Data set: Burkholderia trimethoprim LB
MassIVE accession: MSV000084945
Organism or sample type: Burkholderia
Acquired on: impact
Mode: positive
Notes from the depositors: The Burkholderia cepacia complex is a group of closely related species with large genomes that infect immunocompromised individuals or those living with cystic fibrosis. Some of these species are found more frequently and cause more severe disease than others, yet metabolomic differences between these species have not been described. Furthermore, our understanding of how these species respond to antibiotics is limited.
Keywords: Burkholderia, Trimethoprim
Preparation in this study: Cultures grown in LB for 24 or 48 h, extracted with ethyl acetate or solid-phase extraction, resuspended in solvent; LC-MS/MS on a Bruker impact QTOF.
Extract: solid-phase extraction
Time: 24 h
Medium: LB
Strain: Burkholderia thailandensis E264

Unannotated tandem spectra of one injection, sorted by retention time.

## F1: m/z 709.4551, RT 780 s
- vs, over 60%: 709.4518
- m, 5 to 25%: 541.2647
- w, up to 5%: 542.2657

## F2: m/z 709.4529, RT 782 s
- vs, over 60%: 709.4527
- m, 5 to 25%: 541.2655
- w, up to 5%: 542.2674

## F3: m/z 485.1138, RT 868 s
- vs, over 60%: 485.1122

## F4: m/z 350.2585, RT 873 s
- vs, over 60%: 112.0282; 131.0014; 350.2587
- s, 25 to 60%: 231.1433; 295.1941; 313.2063
- m, 5 to 25%: 85.1018; 90.0151; 103.0234; 112.9906; 121.0338; 149.0128; 223.0490; 331.2155

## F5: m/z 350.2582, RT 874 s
- vs, over 60%: 112.0286; 131.0017; 350.2585
- s, 25 to 60%: 149.0124; 231.1424; 295.1952
- m, 5 to 25%: 85.1014; 90.0160; 99.0204; 112.9914; 223.0497; 313.2050; 331.2159

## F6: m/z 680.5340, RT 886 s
- vs, over 60%: 353.2670
- s, 25 to 60%: 350.2587
- m, 5 to 25%: 231.1438; 350.7605; 351.2620; 354.2708; 515.3975; 515.8990; 516.4003
- w, up to 5%: 313.2744; 352.2569; 359.2643; 387.2432; 516.9030

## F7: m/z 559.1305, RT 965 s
- vs, over 60%: 559.1309
- m, 5 to 25%: 225.0602
- w, up to 5%: 112.0286

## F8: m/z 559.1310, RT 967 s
- vs, over 60%: 559.1308
- s, 25 to 60%: 112.0282; 378.2894
- m, 5 to 25%: 131.0018; 223.0497; 245.1589; 378.7901; 557.4426
- w, up to 5%: 73.0474; 121.0329; 379.2899

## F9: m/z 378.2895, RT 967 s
- vs, over 60%: 112.0283; 131.0016; 378.2882
- m, 5 to 25%: 95.0862; 149.0129; 223.0486; 245.1590; 323.2259; 341.2367; 359.2473

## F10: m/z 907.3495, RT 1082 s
- vs, over 60%: 907.3521
- w, up to 5%: 119.0846

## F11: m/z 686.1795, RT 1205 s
- vs, over 60%: 223.0634; 281.0515; 355.0698; 371.1006
- s, 25 to 60%: 73.0464; 207.0321; 225.0434; 266.9978; 297.0820; 299.0624; 356.0719; 686.1818
- m, 5 to 25%: 224.0642; 282.0520; 285.0103; 300.0636; 341.0178; 357.0685; 359.0285; 372.1004; 373.0981; 429.0876

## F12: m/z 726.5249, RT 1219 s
- vs, over 60%: 119.0850
- s, 25 to 60%: 726.5299
- m, 5 to 25%: 120.0879; 681.4725
- w, up to 5%: 91.0550; 111.0439; 129.0537; 135.0802

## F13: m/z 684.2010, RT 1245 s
- vs, over 60%: 341.0176; 684.2029
- s, 25 to 60%: 73.0468; 147.0653; 149.0444; 207.0324; 221.0836; 225.0424; 239.0948; 281.0510; 355.0691; 359.0290; 429.0869
- m, 5 to 25%: 223.0673; 266.9987; 285.0070; 299.0623; 342.0179; 343.0159; 356.0728; 360.0305; 430.0900

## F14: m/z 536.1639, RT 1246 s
- vs, over 60%: 147.0650; 281.0507; 299.0614
- s, 25 to 60%: 73.0465; 149.0443; 282.0511
- m, 5 to 25%: 148.0661; 150.0456; 207.0316; 221.0844; 225.0428; 283.0471; 300.0618; 301.0591; 326.9652; 344.9757; 415.0376; 503.1071; 504.1062; 519.1384; 520.1377; 536.1647

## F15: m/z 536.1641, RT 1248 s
- vs, over 60%: 281.0512; 299.0620
- s, 25 to 60%: 73.0468; 147.0654; 149.0444; 282.0530; 503.1084
- m, 5 to 25%: 167.0551; 207.0319; 221.0838; 223.0637; 225.0430; 265.0201; 283.0482; 300.0631; 326.9654; 344.9774; 415.0396; 504.1089; 519.1395; 520.1423; 536.1656
